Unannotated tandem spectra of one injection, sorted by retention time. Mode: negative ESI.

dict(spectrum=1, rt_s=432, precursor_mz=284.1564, mz=[284.152], h=[1.00])

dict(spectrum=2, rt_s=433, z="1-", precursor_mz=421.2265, mz=[421.227,291.089], h=[1.00,0.28])

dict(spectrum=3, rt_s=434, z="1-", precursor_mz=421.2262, mz=[421.224,339.200], h=[1.00,0.28])

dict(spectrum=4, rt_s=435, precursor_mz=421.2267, mz=[421.227,339.197], h=[1.00,0.22])

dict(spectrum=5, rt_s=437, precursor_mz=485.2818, mz=[485.282,400.861], h=[1.00,0.09])

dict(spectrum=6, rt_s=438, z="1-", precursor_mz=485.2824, mz=[485.283,400.872,126.903,455.226], h=[1.00,0.06,0.02,0.02])

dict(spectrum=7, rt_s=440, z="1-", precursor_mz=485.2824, mz=[485.283,469.257,126.906], h=[1.00,0.01,0.01])

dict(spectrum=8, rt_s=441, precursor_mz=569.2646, mz=[485.281,486.286,525.277,526.276,507.266], h=[1.00,0.28,0.19,0.17,0.11])

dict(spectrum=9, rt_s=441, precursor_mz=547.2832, mz=[485.282,486.286], h=[1.00,0.30])

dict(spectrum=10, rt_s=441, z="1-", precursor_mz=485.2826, mz=[485.282,485.479], h=[1.00,0.01])

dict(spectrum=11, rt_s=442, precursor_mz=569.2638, mz=[485.282,486.289,525.278,487.288,507.261,526.280,340.211], h=[1.00,0.48,0.19,0.14,0.11,0.09,0.08])

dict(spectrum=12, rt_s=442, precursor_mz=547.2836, mz=[485.282,486.284,487.291], h=[1.00,0.31,0.04])

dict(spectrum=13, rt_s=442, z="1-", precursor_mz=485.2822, mz=[485.282,400.865], h=[1.00,0.01])

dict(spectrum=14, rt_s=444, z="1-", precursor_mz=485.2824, mz=[485.282,339.202], h=[1.00,0.01])

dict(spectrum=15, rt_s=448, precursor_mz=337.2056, mz=[337.206,281.112], h=[1.00,0.12])

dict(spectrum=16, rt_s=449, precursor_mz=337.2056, mz=[337.207], h=[1.00])

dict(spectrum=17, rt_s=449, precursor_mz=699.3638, mz=[699.362,126.905,419.114], h=[1.00,0.46,0.22])

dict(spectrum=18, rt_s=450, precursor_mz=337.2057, mz=[337.207], h=[1.00])

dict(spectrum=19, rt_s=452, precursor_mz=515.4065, mz=[159.115,441.370,442.372,201.125,396.310,156.066,202.126], h=[1.00,0.72,0.54,0.50,0.29,0.20,0.18])

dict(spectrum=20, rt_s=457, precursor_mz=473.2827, mz=[473.285,346.839], h=[1.00,0.24])

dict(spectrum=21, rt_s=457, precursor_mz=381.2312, mz=[381.233,365.165], h=[1.00,0.14])

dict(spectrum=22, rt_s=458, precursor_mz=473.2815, mz=[473.278], h=[1.00])

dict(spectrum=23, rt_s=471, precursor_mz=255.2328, mz=[255.235], h=[1.00])

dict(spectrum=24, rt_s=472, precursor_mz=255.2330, mz=[255.234], h=[1.00])

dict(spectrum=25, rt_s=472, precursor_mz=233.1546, mz=[233.155], h=[1.00])

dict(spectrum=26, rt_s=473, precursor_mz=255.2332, mz=[255.235], h=[1.00])

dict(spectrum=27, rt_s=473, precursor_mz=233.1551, mz=[233.155], h=[1.00])

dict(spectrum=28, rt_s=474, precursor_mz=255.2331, mz=[255.234], h=[1.00])

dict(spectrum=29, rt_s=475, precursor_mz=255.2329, mz=[255.233], h=[1.00])

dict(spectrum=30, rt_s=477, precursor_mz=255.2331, mz=[255.233], h=[1.00])

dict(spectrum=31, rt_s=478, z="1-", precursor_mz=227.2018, mz=[227.203], h=[1.00])

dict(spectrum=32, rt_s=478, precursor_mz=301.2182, mz=[255.232], h=[1.00])

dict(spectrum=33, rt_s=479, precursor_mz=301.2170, mz=[238.898], h=[1.00])

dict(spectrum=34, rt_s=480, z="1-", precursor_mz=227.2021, mz=[227.202,122.967], h=[1.00,0.03])

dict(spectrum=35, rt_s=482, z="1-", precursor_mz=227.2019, mz=[227.203,209.192], h=[1.00,0.07])

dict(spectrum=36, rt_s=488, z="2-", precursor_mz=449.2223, mz=[801.484], h=[1.00])

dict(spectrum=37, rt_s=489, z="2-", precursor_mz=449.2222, mz=[386.013], h=[1.00])

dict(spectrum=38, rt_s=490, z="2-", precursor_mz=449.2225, mz=[801.487,385.960,365.157], h=[1.00,0.58,0.55])

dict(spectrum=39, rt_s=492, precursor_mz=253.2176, mz=[253.218], h=[1.00])

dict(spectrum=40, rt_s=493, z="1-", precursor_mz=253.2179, mz=[253.219], h=[1.00])

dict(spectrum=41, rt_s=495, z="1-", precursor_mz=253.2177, mz=[253.218], h=[1.00])

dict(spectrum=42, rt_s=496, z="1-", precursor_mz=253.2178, mz=[253.218], h=[1.00])

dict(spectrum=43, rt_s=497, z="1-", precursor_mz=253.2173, mz=[253.217], h=[1.00])

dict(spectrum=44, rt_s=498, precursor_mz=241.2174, mz=[241.217], h=[1.00])

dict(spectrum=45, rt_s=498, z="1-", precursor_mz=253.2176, mz=[253.217], h=[1.00])

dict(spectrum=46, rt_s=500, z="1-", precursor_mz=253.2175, mz=[253.217], h=[1.00])

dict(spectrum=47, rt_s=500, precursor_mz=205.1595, mz=[205.160], h=[1.00])

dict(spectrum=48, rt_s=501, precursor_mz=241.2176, mz=[241.217], h=[1.00])

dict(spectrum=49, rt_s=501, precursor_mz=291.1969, mz=[291.197], h=[1.00])

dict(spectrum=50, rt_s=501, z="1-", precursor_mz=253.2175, mz=[253.218,252.884], h=[1.00,0.05])

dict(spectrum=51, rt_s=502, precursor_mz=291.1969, mz=[291.199], h=[1.00])

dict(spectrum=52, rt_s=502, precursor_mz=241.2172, mz=[241.218,169.989], h=[1.00,0.17])

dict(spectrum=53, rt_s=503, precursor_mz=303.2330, mz=[303.232], h=[1.00])

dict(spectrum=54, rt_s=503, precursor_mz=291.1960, mz=[291.194,221.154], h=[1.00,0.70])

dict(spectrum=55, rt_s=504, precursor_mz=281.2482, mz=[281.250], h=[1.00])

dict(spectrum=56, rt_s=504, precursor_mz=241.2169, mz=[241.216], h=[1.00])

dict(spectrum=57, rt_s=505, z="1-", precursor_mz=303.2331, mz=[303.230,219.089,145.068], h=[1.00,0.24,0.18])

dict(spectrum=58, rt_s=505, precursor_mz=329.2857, mz=[329.290,313.258,311.275,188.940,241.174,311.294], h=[1.00,0.11,0.10,0.05,0.04,0.04])

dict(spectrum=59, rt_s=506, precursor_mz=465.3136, mz=[407.266,389.254,465.309,405.284,407.288], h=[1.00,0.44,0.29,0.08,0.08])

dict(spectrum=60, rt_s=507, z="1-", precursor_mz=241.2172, mz=[241.217], h=[1.00])

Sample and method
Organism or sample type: Asparagopsis taxiformis
MS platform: Bruker timsTOF
Material: gametophyte thalli
Extract: crude extract
Time: Fall
Sampling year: 2022
Sample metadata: temp: 26; chromatography: Reversed phase; Phenomenex Kinetex C18 (50 x 2.1mm,1.7um)
Title: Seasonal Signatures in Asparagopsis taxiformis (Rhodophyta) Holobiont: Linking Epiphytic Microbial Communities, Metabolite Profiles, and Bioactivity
